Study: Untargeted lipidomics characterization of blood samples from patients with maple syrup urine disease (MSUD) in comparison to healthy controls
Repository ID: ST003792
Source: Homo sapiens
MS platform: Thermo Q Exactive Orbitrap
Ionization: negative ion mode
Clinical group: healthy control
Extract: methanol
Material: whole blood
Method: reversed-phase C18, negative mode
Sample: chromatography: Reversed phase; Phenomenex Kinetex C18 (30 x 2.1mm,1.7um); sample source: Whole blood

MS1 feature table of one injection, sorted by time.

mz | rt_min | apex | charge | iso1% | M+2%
854.4365 | 1.22 | 1.3e4 | - | - | -
139.0752 | 1.22 | 8.4e3 | - | - | -
201.1491 | 1.22 | 6.8e3 | - | - | -
174.9332 | 1.22 | 6.8e3 | - | - | -
212.1118 | 1.22 | 5.9e3 | - | - | -
453.3227 | 1.22 | 2.6e4 | 1 | 30 | -
361.2389 | 1.22 | 2.4e4 | - | - | -
439.2341 | 1.22 | 1.7e4 | - | - | -
340.2577 | 1.22 | 9.9e3 | - | - | -
291.1968 | 1.22 | 8.4e3 | - | - | -
240.9684 | 1.22 | 7.3e3 | - | - | -
235.1198 | 1.22 | 6.2e3 | - | - | -
267.1142 | 1.23 | 1.9e5 | 1 | 18 | -
194.9052 | 1.23 | 5.5e4 | - | - | -
297.1248 | 1.23 | 2.5e4 | - | - | -
346.1775 | 1.23 | 1.1e4 | - | - | -
137.0232 | 1.23 | 7.5e3 | - | - | -
271.1555 | 1.23 | 6.4e3 | - | - | -
536.2636 | 1.24 | 1.5e4 | - | - | -
307.2646 | 1.24 | 1.3e4 | - | - | -
255.2469 | 1.24 | 1.2e4 | - | - | -
536.2996 | 1.24 | 9.3e3 | - | - | -
207.1387 | 1.24 | 8.1e3 | - | - | -
132.9221 | 1.24 | 6.4e3 | - | - | -
315.2542 | 1.24 | 4.1e4 | - | - | -
277.1813 | 1.24 | 1.7e4 | - | - | -
316.9791 | 1.24 | 1.3e4 | - | - | -
285.9895 | 1.24 | 7.4e3 | - | - | -
197.0814 | 1.24 | 7.3e3 | - | - | -
181.0086 | 1.24 | 5.8e3 | - | - | -
476.2423 | 1.25 | 2.5e4 | - | - | -
495.2931 | 1.25 | 7.4e3 | - | - | -
166.0501 | 1.25 | 7.1e3 | - | - | -
433.2231 | 1.25 | 7.0e3 | - | - | -
197.1541 | 1.26 | 4.1e4 | - | - | -
443.2659 | 1.26 | 2.6e4 | 1 | 32 | -
238.9687 | 1.26 | 2.6e4 | - | - | -
363.2180 | 1.26 | 1.2e4 | - | - | -
195.1020 | 1.26 | 9.3e3 | - | - | -
377.2336 | 1.26 | 8.9e3 | - | - | -
435.2391 | 1.26 | 7.9e3 | - | - | -
367.3584 | 1.26 | 7.1e3 | - | - | -
288.1820 | 1.26 | 6.8e3 | - | - | -
291.1248 | 1.27 | 9.1e3 | - | - | -
241.0565 | 1.27 | 8.7e3 | - | - | -
379.2130 | 1.27 | 8.0e3 | - | - | -
283.1917 | 1.27 | 7.9e3 | - | - | -
483.2600 | 1.27 | 7.4e3 | - | - | -
583.2568 | 1.28 | 2.0e5 | 1 | 40 | 9
594.3420 | 1.28 | 1.4e5 | 1 | 33 | -
540.2947 | 1.28 | 2.2e4 | - | - | -
592.3263 | 1.28 | 4.2e4 | 1 | 32 | -
350.2105 | 1.28 | 4.1e4 | 1 | 20 | -
325.1199 | 1.28 | 1.6e4 | - | - | -
313.1563 | 1.28 | 1.5e4 | - | - | -
465.2495 | 1.28 | 1.2e4 | - | - | -
423.2392 | 1.28 | 9.1e3 | - | - | -
189.0767 | 1.28 | 7.9e3 | - | - | -
341.2700 | 1.28 | 7.1e3 | - | - | -
401.3025 | 1.29 | 2.9e4 | - | - | -
520.3047 | 1.29 | 1.2e4 | - | - | -
451.2473 | 1.30 | 1.7e4 | - | - | -
239.1652 | 1.30 | 1.1e4 | - | - | -
446.1958 | 1.30 | 1.0e4 | - | - | -
574.2787 | 1.30 | 9.6e3 | - | - | -
174.9331 | 1.30 | 7.2e3 | - | - | -
227.1399 | 1.30 | 6.1e3 | - | - | -
492.2737 | 1.30 | 1.9e5 | 1 | 25 | -
490.2579 | 1.30 | 6.4e4 | - | - | -
258.1793 | 1.30 | 9.8e3 | - | - | -
239.0956 | 1.30 | 8.7e3 | - | - | -
329.1610 | 1.30 | 7.4e3 | - | - | -
431.3170 | 1.31 | 1.5e4 | - | - | -
403.2705 | 1.31 | 9.2e3 | - | - | -
395.2438 | 1.31 | 9.1e3 | - | - | -
166.0613 | 1.31 | 8.0e3 | - | - | -
490.2176 | 1.32 | 1.5e4 | - | - | -
504.2736 | 1.32 | 1.3e4 | - | - | -
187.0608 | 1.32 | 9.0e3 | - | - | -
239.1401 | 1.32 | 8.3e3 | - | - | -
243.1965 | 1.33 | 2.1e4 | - | - | -
432.1932 | 1.33 | 1.3e4 | - | - | -
341.1510 | 1.33 | 1.3e4 | - | - | -
541.2776 | 1.33 | 9.8e3 | - | - | -
507.2238 | 1.34 | 4.3e4 | 1 | 28 | -
427.2708 | 1.34 | 1.7e4 | - | - | -
162.9302 | 1.34 | 7.1e3 | - | - | -
470.2844 | 1.34 | 7.0e3 | - | - | -
225.1146 | 1.34 | 6.9e3 | - | - | -
608.3014 | 1.35 | 2.5e4 | 1 | 39 | -
467.2651 | 1.35 | 1.8e4 | - | - | -
393.2286 | 1.35 | 1.1e4 | - | - | -
403.0004 | 1.35 | 8.5e3 | - | - | -
514.2576 | 1.36 | 2.1e4 | - | - | -
320.2317 | 1.36 | 8.6e3 | - | - | -
593.1228 | 1.36 | 7.4e3 | - | - | -
213.1241 | 1.36 | 5.8e3 | - | - | -
516.2734 | 1.36 | 1.5e5 | 1 | 31 | -
146.9648 | 1.36 | 3.8e4 | - | - | -
564.2947 | 1.36 | 1.2e4 | - | - | -
